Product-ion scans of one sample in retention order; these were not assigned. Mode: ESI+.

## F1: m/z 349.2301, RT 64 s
86.0966 : 1527
96.0850 : 716
112.0384 : 604
112.0770 : 569
112.0904 : 1001
116.0372 : 595
116.0719 : 1872
129.1054 : 630
130.0479 : 604
130.0990 : 2416
135.1081 : 690
140.0682 : 1130
156.1060 : 673
158.0925 : 949
175.1180 : 9999
176.1235 : 880
183.1091 : 1009
203.1068 : 923

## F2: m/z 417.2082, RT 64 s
86.0972 : 1187
116.0714 : 2297
120.0855 : 597
124.0397 : 443
127.0868 : 867
130.0964 : 1161
131.0981 : 475
158.0939 : 738
171.1436 : 462
175.1190 : 9999
176.1229 : 1553
181.0965 : 860
185.1655 : 443
195.0774 : 732
213.1576 : 520
215.1327 : 488
228.1373 : 462
232.0887 : 546

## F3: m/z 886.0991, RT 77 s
118.0763 : 567
151.8692 : 698
175.0876 : 1178
175.1173 : 9999
201.1172 : 524
248.1142 : 558
265.0330 : 524
265.0821 : 3535
266.0851 : 742
267.0746 : 672
267.1455 : 916
269.1160 : 524
528.1859 : 506
537.2231 : 593
547.1880 : 637
548.3282 : 611
553.1855 : 829

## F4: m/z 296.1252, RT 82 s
91.0576 : 649
95.0510 : 478
103.0550 : 4397
104.0563 : 779
107.0493 : 1355
118.0647 : 851
120.0514 : 600
120.0810 : 9999
121.0864 : 1070
130.0480 : 1224
130.0669 : 584
131.0615 : 568
136.0652 : 1282
161.0772 : 503
163.0961 : 851
165.0523 : 632
166.0803 : 503
222.1252 : 519

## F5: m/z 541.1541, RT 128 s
94.0395 : 459
133.0708 : 493
136.0608 : 9999
137.0664 : 1445
157.1365 : 459
159.0786 : 606
169.1305 : 832
171.0788 : 912
182.0439 : 593
200.0356 : 466
201.0871 : 912
209.0564 : 553
210.0876 : 599
330.0266 : 519
332.0281 : 453
332.0714 : 1684
359.1061 : 826
451.2060 : 532

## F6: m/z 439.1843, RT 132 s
110.0707 : 1080
120.0791 : 9999
121.0834 : 1012
131.0805 : 1105
136.0592 : 936
157.0587 : 1088
159.0745 : 1854
169.0944 : 1344
173.0630 : 825
189.0981 : 901
191.1186 : 765
217.0904 : 1700
227.0988 : 765
235.1084 : 3537
256.0928 : 2712
263.1076 : 1752
274.1012 : 1003
327.1609 : 748

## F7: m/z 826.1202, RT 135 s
146.0626 : 246
188.0710 : 5268
189.0752 : 691
205.0971 : 1816
206.1036 : 287
622.0341 : 9999
623.0405 : 1211

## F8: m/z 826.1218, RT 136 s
146.0607 : 313
188.0707 : 5600
189.0751 : 712
205.0976 : 2328
206.1027 : 249
621.9293 : 681
622.0326 : 9999
622.9131 : 216
623.0345 : 1188
624.0405 : 267

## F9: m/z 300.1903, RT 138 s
87.0348 : 414
97.0257 : 316
98.9846 : 352
110.0347 : 667
119.0346 : 1692
124.0852 : 305
135.0282 : 1133
136.0618 : 9999
137.0610 : 983
152.0569 : 2903
153.0436 : 496
188.1080 : 295
194.0286 : 367

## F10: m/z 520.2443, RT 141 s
102.0554 : 9999
104.0525 : 3549
129.1017 : 2544
130.0849 : 6166
132.1042 : 2037
146.0658 : 5566
147.1109 : 6308
155.0810 : 2113
174.0580 : 5268
186.0892 : 2065
188.0731 : 2939
201.0887 : 1925
217.0848 : 1653
218.1500 : 5268
261.1443 : 3305
303.0955 : 2488
329.1940 : 2301
520.2419 : 2900

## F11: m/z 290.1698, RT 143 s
86.0617 : 376
86.0955 : 848
96.0401 : 329
110.0354 : 1288
114.0369 : 350
119.0257 : 641
130.0472 : 419
131.0764 : 339
132.1055 : 413
135.0308 : 3784
136.0333 : 636
136.0613 : 9999
141.0726 : 334
141.1412 : 419
146.0632 : 360
152.0558 : 4711
153.0401 : 2920
154.0433 : 440

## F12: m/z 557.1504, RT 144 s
112.0500 : 9999
113.0519 : 1125
130.0472 : 580
136.0556 : 498
152.0565 : 3276
153.0560 : 719
155.0847 : 539
161.0595 : 1402
171.1194 : 704
188.0706 : 821
192.0770 : 431
203.1008 : 421
205.0981 : 570
217.0794 : 437
226.1189 : 709
244.1231 : 514
255.0978 : 462
257.1599 : 431

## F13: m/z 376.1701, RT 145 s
84.0440 : 2179
86.0964 : 1946
88.0389 : 1843
129.1003 : 1722
132.1001 : 3733
143.1164 : 1825
157.0592 : 2076
172.0569 : 2197
181.0602 : 8388
187.1072 : 2868
197.1262 : 2588
198.0837 : 1769
199.0729 : 6293
201.1242 : 2207
215.1352 : 1797
217.0820 : 9999
226.0804 : 1843
245.0823 : 1797

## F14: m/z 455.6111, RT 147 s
102.0546 : 261
120.0795 : 378
136.0617 : 7631
137.0605 : 608
147.1140 : 248
152.0556 : 9999
153.0558 : 1153
155.0804 : 395
185.0874 : 248
213.0857 : 269
215.1317 : 265
216.0889 : 923
217.0870 : 415
229.1151 : 287
230.1115 : 326
232.0827 : 519
267.1447 : 289
332.0769 : 836

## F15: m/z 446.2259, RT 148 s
101.0693 : 1190
112.0519 : 2729
129.0656 : 1072
133.0596 : 1225
135.0294 : 1125
136.0607 : 7050
137.0662 : 953
141.0627 : 1645
143.1196 : 1651
152.0564 : 9999
153.0597 : 1000
155.0815 : 1083
159.0770 : 1219
183.1104 : 959
201.1209 : 2019
215.1034 : 977
215.1382 : 1634
216.0875 : 1155

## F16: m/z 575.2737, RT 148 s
112.0511 : 641
135.0289 : 961
136.0595 : 1362
152.0560 : 9999
153.0569 : 1252
157.1338 : 521
185.1638 : 771
187.0699 : 695
187.1031 : 708
200.1062 : 514
201.0883 : 718
202.0859 : 748
215.1400 : 771
216.0854 : 901
225.0878 : 638
240.1018 : 494
258.1015 : 618
312.1322 : 624

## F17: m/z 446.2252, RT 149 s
86.0963 : 984
101.0705 : 474
102.0551 : 1027
116.0692 : 608
135.0294 : 850
136.0613 : 9999
137.0654 : 818
143.1171 : 1803
152.0567 : 8207
155.0813 : 580
157.0596 : 635
173.1311 : 739
186.0855 : 516
197.1298 : 647
200.1001 : 446
201.1237 : 1160
215.1394 : 694
216.0899 : 1478

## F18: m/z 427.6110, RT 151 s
95.0272 : 406
112.0503 : 1774
113.0531 : 401
134.0263 : 491
136.0616 : 9999
137.0614 : 1489
144.0659 : 1437
155.0818 : 421
173.0902 : 373
192.0766 : 580
197.1264 : 388
201.1224 : 491
216.0891 : 1706
223.1056 : 1522
245.1152 : 443
246.0421 : 481
332.0717 : 443
425.2408 : 1893

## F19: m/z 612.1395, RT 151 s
107.0166 : 748
112.0483 : 1440
136.0617 : 8315
152.0558 : 9999
173.0951 : 814
216.0887 : 4724
217.0852 : 785
229.1584 : 879
231.1059 : 1029
232.0825 : 1412
248.0727 : 785
279.1254 : 729
300.1472 : 851
332.0746 : 2854
412.0368 : 1178
492.0684 : 2058
526.0663 : 823
610.3196 : 776

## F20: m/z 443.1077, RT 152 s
101.0701 : 404
127.0514 : 429
136.0623 : 9940
137.0631 : 816
152.0563 : 9999
153.0571 : 339
155.0807 : 345
161.0573 : 450
169.1326 : 435
187.1057 : 461
197.1272 : 456
201.1190 : 372
215.1419 : 599
216.0873 : 930
217.1177 : 456
231.0939 : 353
330.1687 : 395
332.0799 : 1111

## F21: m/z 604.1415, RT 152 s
86.0970 : 1297
112.0495 : 1086
136.0597 : 9999
137.0673 : 1219
152.0566 : 7294
153.0532 : 1354
203.1009 : 1377
204.1039 : 889
216.0870 : 7568
244.1249 : 1857
272.1192 : 1157
300.1577 : 1511
346.1194 : 960
358.1653 : 960
487.2091 : 1219
488.1965 : 999
492.0605 : 2265
602.3107 : 2636

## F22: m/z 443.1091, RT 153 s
86.0970 : 785
116.0700 : 1127
136.0606 : 9999
152.0569 : 9257
153.0572 : 1407
171.1085 : 996
173.1251 : 1127
186.0877 : 912
213.0864 : 936
215.1376 : 964
216.0883 : 2517
217.1137 : 954
226.1198 : 879
227.1008 : 917
230.1087 : 846
231.0954 : 2160
243.1340 : 804
245.1115 : 973

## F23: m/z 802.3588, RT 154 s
86.0971 : 3589
152.0571 : 2302
213.0873 : 5971
235.0910 : 2408
242.1498 : 3066
243.1063 : 3735
308.1570 : 2124
326.1680 : 4946
343.1984 : 2553
454.2291 : 9999
459.1858 : 2759
460.1663 : 3296
477.1960 : 5117
478.1945 : 1911
568.2722 : 2246
669.3201 : 2846
785.3386 : 1993
802.3560 : 6279

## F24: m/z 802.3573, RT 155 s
86.0982 : 3501
152.0579 : 1929
187.1087 : 1893
213.0878 : 4331
216.0856 : 2536
235.0915 : 1982
243.1073 : 2849
326.1702 : 3527
339.2075 : 3508
343.2003 : 2607
454.2279 : 7812
455.2342 : 3972
459.1851 : 3874
477.1927 : 6142
568.2781 : 4563
669.3229 : 2580
785.3338 : 3320
802.3608 : 9999

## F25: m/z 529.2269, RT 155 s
101.0715 : 1883
110.0598 : 3005
112.0510 : 4213
155.0807 : 1650
173.0931 : 2268
185.0925 : 2644
186.1249 : 2099
201.0848 : 3606
203.1067 : 1498
209.0925 : 9999
213.0883 : 2268
215.1377 : 3012
226.1180 : 9926
244.1274 : 1634
286.1730 : 4062
287.1752 : 1899
296.1588 : 2619
357.2097 : 2235

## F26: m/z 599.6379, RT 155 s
136.0616 : 9999
137.0654 : 891
152.0571 : 5190
161.0596 : 540
187.1079 : 492
215.1435 : 547
216.0875 : 3154
217.0889 : 540
230.1126 : 473
232.0823 : 1120
244.1006 : 447
245.0734 : 532
263.1034 : 906
332.0744 : 1035
332.1172 : 610
392.1490 : 924
479.1709 : 532
492.0704 : 721

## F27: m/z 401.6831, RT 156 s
84.0452 : 3183
86.0964 : 5229
141.0663 : 2719
152.0565 : 3825
159.0760 : 2391
171.0789 : 2871
171.1113 : 2481
183.1484 : 2766
185.0933 : 7538
185.1640 : 6762
187.0719 : 8651
191.1012 : 9999
199.1788 : 2922
201.0896 : 2712
211.1437 : 2406
213.0852 : 6108
226.0816 : 2907
243.1069 : 2541

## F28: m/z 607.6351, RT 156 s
136.0611 : 7148
137.0647 : 823
152.0567 : 9999
153.0597 : 1598
187.0704 : 928
216.0874 : 2610
217.0826 : 1614
219.1233 : 817
232.0846 : 1371
233.0963 : 680
300.1481 : 770
316.1201 : 685
332.0717 : 2062
412.0622 : 712
418.1646 : 897
440.2081 : 707
492.0717 : 733
605.2764 : 1086

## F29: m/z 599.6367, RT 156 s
112.0486 : 1178
126.0642 : 762
136.0615 : 9999
152.0564 : 8383
161.0585 : 1356
213.1237 : 698
216.0872 : 3396
217.0863 : 792
228.1351 : 945
230.1075 : 807
232.0847 : 1371
245.1038 : 713
263.1034 : 995
332.0740 : 1257
344.1775 : 604
392.1476 : 683
399.1880 : 698
492.0664 : 757

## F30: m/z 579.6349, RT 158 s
112.0507 : 3164
136.0626 : 9999
137.0663 : 1088
141.0644 : 875
187.1044 : 1152
189.1001 : 740
192.0760 : 3662
201.1195 : 1195
202.0841 : 839
213.1283 : 903
216.0834 : 2746
217.0839 : 839
231.0976 : 782
244.0970 : 1017
288.1247 : 810
304.1454 : 754
330.1406 : 853
332.0665 : 768

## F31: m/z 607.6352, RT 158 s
136.0619 : 6059
152.0572 : 9999
201.1215 : 1733
216.0875 : 5170
217.0878 : 1341
219.1344 : 1081
259.0925 : 1929
270.1445 : 1174
286.1328 : 1323
288.1140 : 1230
302.1447 : 1100
330.1292 : 3271
331.1326 : 1193
332.0710 : 1882
401.1625 : 2441
402.1684 : 1341
500.2314 : 1202
517.2328 : 1118

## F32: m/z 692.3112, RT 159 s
148.0598 : 1832
173.1267 : 7314
201.1223 : 9999
228.0994 : 2480
244.0938 : 2342
272.1587 : 3130
274.1033 : 3225
288.1194 : 2012
345.1407 : 2342
385.1345 : 1771
387.1846 : 3208
403.1419 : 3628
421.1528 : 2005
474.1900 : 2149
492.1906 : 3484
545.2582 : 1795
674.3116 : 1760
692.3160 : 3664

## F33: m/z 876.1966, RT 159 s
81.0363 : 327
127.0518 : 324
136.0620 : 459
138.0588 : 366
152.0570 : 9999
153.0563 : 701
161.0580 : 2068
204.0834 : 438
207.0752 : 1640
208.0824 : 370
216.0815 : 787
232.0834 : 762
253.1175 : 306
305.0527 : 1708
323.0797 : 306
332.0775 : 377
622.0283 : 747
627.1140 : 306

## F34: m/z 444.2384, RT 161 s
86.0978 : 3354
116.0716 : 4487
171.1482 : 2048
188.1053 : 2502
199.1062 : 2027
199.1431 : 3037
200.1023 : 2109
200.1394 : 3059
201.1222 : 4082
204.1300 : 2783
215.1363 : 9999
216.1002 : 2522
217.0830 : 1808
217.1176 : 3979
227.1001 : 4218
228.1321 : 4777
229.1269 : 2151
317.2222 : 1636

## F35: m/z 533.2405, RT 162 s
84.0455 : 1592
102.0543 : 1197
141.1013 : 6782
143.0831 : 2066
143.1158 : 1361
150.0585 : 3427
169.0979 : 9999
171.0772 : 2676
171.1134 : 1897
173.0909 : 1598
181.0977 : 1835
187.1093 : 1305
188.1011 : 2568
209.0911 : 1858
216.0967 : 1350
221.0970 : 2015
268.1281 : 1310
318.1481 : 5717

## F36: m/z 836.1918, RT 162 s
112.0503 : 9999
113.0458 : 934
152.0572 : 529
161.0594 : 2015
166.0833 : 475
192.0787 : 1241
204.0881 : 590
207.0769 : 1523
212.0892 : 1065
215.1440 : 586
225.0871 : 782
305.0031 : 463
305.0556 : 2036
306.0623 : 742
389.1292 : 467
403.0271 : 762
514.1415 : 537
609.1007 : 586

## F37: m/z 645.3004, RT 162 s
86.0970 : 4604
183.1512 : 2990
185.0918 : 5454
213.0854 : 9999
214.0876 : 1474
242.1546 : 1647
248.1579 : 2534
259.0945 : 1549
295.1298 : 1955
298.1768 : 3081
326.1685 : 5087
343.1961 : 7865
344.2004 : 2290
414.2315 : 1703
431.1798 : 1507
454.2253 : 3496
455.2274 : 1678
645.3047 : 4221

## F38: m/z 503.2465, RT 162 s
86.0968 : 2346
129.0676 : 1880
130.0485 : 1555
143.1174 : 2123
145.0627 : 1440
152.0563 : 1893
159.0767 : 7572
185.1613 : 1866
186.0911 : 1744
187.0705 : 9999
187.1082 : 1656
188.0727 : 1379
189.1262 : 3515
201.0873 : 1488
213.0833 : 1501
217.0813 : 1488
244.0927 : 6708
271.1451 : 1954

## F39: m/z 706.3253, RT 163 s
159.0770 : 4030
187.0719 : 5039
215.1395 : 4035
270.1086 : 5302
288.1164 : 6147
299.1366 : 5703
309.1214 : 3825
327.1295 : 8388
345.1388 : 4021
385.1358 : 4895
403.1439 : 3994
438.1636 : 4794
446.1885 : 3774
456.1711 : 9999
474.1840 : 8344
559.2698 : 3955
587.2700 : 4255
706.3259 : 5532

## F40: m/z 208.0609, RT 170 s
83.0606 : 590
84.0813 : 568
89.0381 : 2330
90.0432 : 632
107.0466 : 1271
116.0487 : 9999
117.0545 : 1775
119.0638 : 611
132.0453 : 983
133.0504 : 744
134.0603 : 3942
135.0423 : 576
138.0473 : 435
144.0443 : 9032
145.0500 : 625
148.0398 : 554
162.0214 : 484
162.0538 : 8510

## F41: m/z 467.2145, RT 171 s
101.0738 : 558
102.0542 : 2103
116.0683 : 551
118.0841 : 941
120.0826 : 712
129.1009 : 638
136.0760 : 9999
137.0793 : 612
140.0846 : 551
148.0575 : 618
171.1100 : 551
187.0779 : 1001
187.1042 : 685
201.1237 : 685
244.1251 : 719
265.1162 : 2398
281.1535 : 699
439.2507 : 625

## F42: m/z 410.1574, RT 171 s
87.0570 : 638
102.0538 : 1039
116.0744 : 1987
129.1024 : 851
136.0395 : 1200
136.0617 : 9999
141.0704 : 658
153.0661 : 968
159.0762 : 781
162.0420 : 5849
166.0863 : 755
171.1124 : 1420
173.1275 : 954
181.0965 : 3942
199.1083 : 1922
217.0781 : 671
221.0878 : 671
281.0968 : 1439

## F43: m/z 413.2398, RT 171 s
102.0507 : 404
116.0715 : 2315
119.0364 : 332
126.0901 : 445
136.0618 : 9999
137.0615 : 871
162.0404 : 3933
171.1109 : 2820
173.1277 : 994
181.0971 : 4397
182.1013 : 404
185.0938 : 661
199.1090 : 1720
201.1212 : 583
203.1001 : 401
229.1586 : 379
280.1699 : 329
281.1012 : 611

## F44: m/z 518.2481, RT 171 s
126.0540 : 2663
143.1179 : 1876
159.0780 : 2071
173.1288 : 1352
175.1199 : 4218
187.0732 : 4294
187.1076 : 1361
188.0747 : 1243
188.1133 : 1437
189.1262 : 2536
200.1396 : 1192
212.1034 : 1141
215.1388 : 1310
241.0806 : 9999
242.0905 : 1919
259.0955 : 1572
330.1322 : 4091
401.1724 : 1150

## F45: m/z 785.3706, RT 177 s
169.0999 : 2250
175.1205 : 3398
187.1049 : 2561
212.1364 : 1227
240.1324 : 9999
241.0721 : 1256
241.1364 : 1276
259.1452 : 1315
342.1353 : 5600
348.0677 : 1227
355.1965 : 7768
356.1943 : 1188
360.1323 : 2929
413.1657 : 5102
431.1786 : 7807
432.1834 : 2561
599.2662 : 1548
670.2933 : 2074

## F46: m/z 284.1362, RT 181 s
83.0585 : 1080
93.0462 : 2593
110.0709 : 9999
112.1113 : 421
120.0431 : 421
122.0719 : 388
123.0913 : 454
130.0455 : 645
136.0618 : 435
136.0790 : 415
147.0988 : 435
149.0742 : 889
150.1067 : 606
158.0766 : 448
164.0329 : 435
166.1022 : 428
176.0907 : 395
195.1255 : 546

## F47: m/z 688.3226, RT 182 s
173.0535 : 1886
173.1270 : 2032
201.1274 : 1344
229.1564 : 9999
230.1109 : 1429
230.1592 : 1792
243.1074 : 2274
244.0942 : 1972
258.1115 : 1507
285.1545 : 2032
286.1417 : 1930
314.1799 : 1886
316.1877 : 2162
342.1810 : 2075
371.1971 : 2093
442.2507 : 1525
541.3042 : 2049
688.3262 : 1567

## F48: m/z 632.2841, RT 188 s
102.0569 : 3025
172.0613 : 9999
187.1079 : 3381
213.0880 : 1504
215.1404 : 1471
217.0882 : 1670
217.1260 : 1769
231.0973 : 1637
241.0792 : 3017
243.1266 : 1959
259.0918 : 5571
260.1002 : 1653
274.1393 : 1653
301.1050 : 5932
302.1038 : 2339
316.1175 : 1504
387.1899 : 1620
430.1516 : 2413

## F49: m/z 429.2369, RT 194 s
86.0958 : 1676
120.0823 : 989
125.0712 : 1130
129.0686 : 1077
141.0653 : 1406
143.1184 : 1400
147.0815 : 1185
152.0693 : 1070
155.0437 : 1110
169.1350 : 1056
184.0744 : 1400
185.0939 : 1164
186.0941 : 1083
187.1070 : 1360
198.0893 : 1205
215.1398 : 9999
217.1144 : 996
295.1255 : 996

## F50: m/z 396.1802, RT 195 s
93.0453 : 705
102.0528 : 1225
103.0545 : 996
104.0546 : 848
110.0708 : 1330
120.0820 : 9999
121.0836 : 693
142.0624 : 940
173.0629 : 730
185.0568 : 965
185.0966 : 687
186.0889 : 928
187.1072 : 817
201.1232 : 699
212.0682 : 736
213.0887 : 1832
216.0653 : 953
249.1245 : 1387

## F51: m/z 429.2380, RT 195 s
84.0428 : 1147
86.0942 : 1938
102.0553 : 1337
110.0706 : 1955
116.0695 : 2087
143.1185 : 1295
169.1085 : 1163
169.1347 : 1163
175.1250 : 1064
185.0932 : 4018
186.0953 : 1369
187.1072 : 1931
197.1310 : 2434
200.0958 : 1205
213.0901 : 1155
215.1384 : 9999
216.1452 : 1534
330.1674 : 1279

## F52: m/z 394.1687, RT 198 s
110.0720 : 2135
120.0833 : 6069
136.0780 : 3044
156.0765 : 9999
157.0627 : 2221
173.1327 : 1633
175.0686 : 5815
182.0811 : 2898
185.0552 : 1999
186.1255 : 2453
187.1091 : 4897
201.1255 : 3498
216.0853 : 1826
230.0769 : 2174
239.1181 : 2522
249.1250 : 1565
257.1261 : 6782
300.1080 : 4018

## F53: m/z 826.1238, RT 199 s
146.0618 : 324
188.0715 : 6415
189.0767 : 766
190.0772 : 224
204.1320 : 250
205.0999 : 2053
206.1004 : 547
622.0327 : 9999
623.0374 : 1319
624.0391 : 324

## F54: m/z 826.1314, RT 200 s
146.0594 : 410
188.0737 : 6972
189.0766 : 718
204.1387 : 766
205.0993 : 2578
206.1064 : 254
621.9285 : 614
622.0403 : 9999
623.0409 : 1506
624.0342 : 259

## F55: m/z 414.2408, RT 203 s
86.0966 : 1583
110.0729 : 1854
116.0724 : 5546
129.0650 : 930
141.0678 : 900
156.0776 : 1257
169.1354 : 2680
171.1152 : 3383
173.1313 : 1866
181.0997 : 9999
182.1006 : 2015
183.1096 : 998
187.1067 : 918
188.0724 : 1676
199.1088 : 2995
201.1332 : 1361
229.1570 : 1614
280.1645 : 912

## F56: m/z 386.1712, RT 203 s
84.0466 : 710
86.0963 : 1200
93.0464 : 833
110.0717 : 9999
111.0728 : 731
126.0938 : 1155
129.1026 : 1211
130.0529 : 1012
132.1039 : 818
140.0738 : 2146
143.1188 : 6489
156.0773 : 4694
185.0952 : 1277
189.1258 : 858
204.1351 : 945
249.1006 : 894
253.0894 : 751
267.1115 : 1584

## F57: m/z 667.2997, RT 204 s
129.1032 : 2296
136.0779 : 4221
157.1002 : 2040
188.0720 : 1644
201.0907 : 3391
204.1358 : 1446
219.0990 : 3242
235.1463 : 1024
265.1199 : 3628
268.1322 : 1024
286.1381 : 1055
293.1141 : 7211
294.1205 : 1756
350.1383 : 9999
351.1446 : 1090
421.2137 : 3242
449.2094 : 2191
667.3002 : 1133

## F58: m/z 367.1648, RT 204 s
84.0479 : 1158
110.0697 : 3029
112.0423 : 1332
115.0479 : 1833
120.0815 : 3398
136.0780 : 1969
146.0594 : 1245
156.0764 : 2597
157.0621 : 2578
159.1145 : 9999
165.0563 : 1438
166.0864 : 2712
174.0899 : 1197
187.1076 : 1312
202.0883 : 1322
245.0957 : 1225
304.1384 : 1322
312.1642 : 1805

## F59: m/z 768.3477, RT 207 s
187.0713 : 1846
201.0875 : 4404
204.1380 : 1859
219.1006 : 1997
229.1203 : 1898
234.1480 : 2156
237.1268 : 9999
258.1505 : 2690
265.1222 : 6493
286.1429 : 3994
350.1366 : 2189
394.1676 : 3217
451.1873 : 3513
504.2419 : 2702
522.2710 : 4047
532.2459 : 3005
550.2618 : 4331
622.0413 : 4013

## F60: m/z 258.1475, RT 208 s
83.0592 : 779
84.0454 : 2270
84.0813 : 5971
93.0463 : 1345
95.0602 : 815
110.0733 : 9999
111.0710 : 1095
111.0945 : 1144
129.1019 : 1545
130.0864 : 1406
136.0896 : 1199
139.0929 : 706
148.0895 : 815
157.0949 : 749
166.0618 : 718
181.0960 : 876
184.1084 : 761
253.0884 : 761

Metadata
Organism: Mus musculus
Mass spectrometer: maXis
Material: jejunum
Method: C18 reverse phase, ESI positive, maXis Impact HD
Treatment: gavage of Tyrosocholic acid
Background: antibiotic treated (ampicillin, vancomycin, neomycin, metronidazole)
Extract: methanol-water (7:3)
Health: healthy
Dataset: Antibiotic Mice All Tissue
